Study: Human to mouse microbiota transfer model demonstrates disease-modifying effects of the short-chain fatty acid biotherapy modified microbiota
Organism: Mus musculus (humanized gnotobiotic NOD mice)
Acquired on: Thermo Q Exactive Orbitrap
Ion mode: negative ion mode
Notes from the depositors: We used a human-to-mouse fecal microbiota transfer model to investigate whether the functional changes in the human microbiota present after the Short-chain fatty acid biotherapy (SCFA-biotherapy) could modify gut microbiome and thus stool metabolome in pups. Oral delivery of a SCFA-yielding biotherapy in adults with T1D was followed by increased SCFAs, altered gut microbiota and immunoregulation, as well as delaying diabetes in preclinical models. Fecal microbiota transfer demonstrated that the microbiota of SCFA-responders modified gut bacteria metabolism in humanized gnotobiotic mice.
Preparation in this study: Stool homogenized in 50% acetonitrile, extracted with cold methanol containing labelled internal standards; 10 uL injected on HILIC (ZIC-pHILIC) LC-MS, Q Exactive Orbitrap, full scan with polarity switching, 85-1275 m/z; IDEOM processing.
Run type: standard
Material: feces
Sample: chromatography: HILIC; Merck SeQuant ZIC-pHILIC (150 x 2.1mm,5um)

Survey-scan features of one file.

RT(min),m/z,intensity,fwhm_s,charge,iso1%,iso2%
18.53,423.8050,3.3e4,16,-,-,-
18.56,302.8632,3.5e4,37,-,-,-
18.58,406.8313,7.3e4,49,-,-,-
18.60,275.0176,6.7e4,156,-,-,-
18.61,261.8731,3.8e4,24,-,-,-
18.63,154.9134,3.3e4,32,-,-,-
18.65,400.8131,8.0e4,45,-,-,-
18.65,96.9510,5.9e4,21,-,-,-
18.65,136.9401,4.8e4,30,-,-,-
18.65,519.7462,4.0e4,16,-,-,-
18.66,98.9640,5.4e4,10,-,-,-
18.66,274.8557,4.2e4,53,-,-,-
18.66,160.9304,4.1e4,35,-,-,-
18.66,316.8392,4.0e4,17,-,-,-
18.66,340.8274,3.9e4,65,-,-,-
18.66,445.7736,3.7e4,20,-,-,-
18.66,458.7738,3.5e4,30,-,-,-
18.68,134.9160,1.4e5,35,-,-,-
18.68,174.9085,1.0e5,69,-,-,-
18.68,262.8686,5.5e4,27,-,-,-
18.68,422.8042,4.9e4,31,-,-,-
18.68,96.9658,4.2e4,11,-,-,-
18.68,226.9018,3.3e4,51,-,-,-
18.69,402.8037,1.7e5,28,-,-,-
18.69,500.7724,1.0e5,22,-,-,-
18.69,538.7189,9.7e4,22,-,-,-
18.69,96.9667,8.0e4,6,-,-,-
18.69,328.8297,6.2e4,20,-,-,-
18.69,339.8275,4.8e4,24,-,-,-
18.69,448.7826,4.5e4,26,-,-,-
18.69,85.0294,4.1e4,14,-,-,-
18.69,312.8617,3.7e4,42,-,-,-
18.69,486.7823,3.6e4,28,-,-,-
18.69,370.8264,3.4e4,28,-,-,-
18.71,396.7870,1.6e5,21,-,-,-
18.71,388.8090,4.5e4,25,-,-,-
18.71,202.9248,4.3e4,34,-,-,-
18.71,592.7281,3.4e4,18,-,-,-
18.72,358.8414,2.2e5,23,-,-,-
18.72,300.8655,1.8e5,36,-,-,-
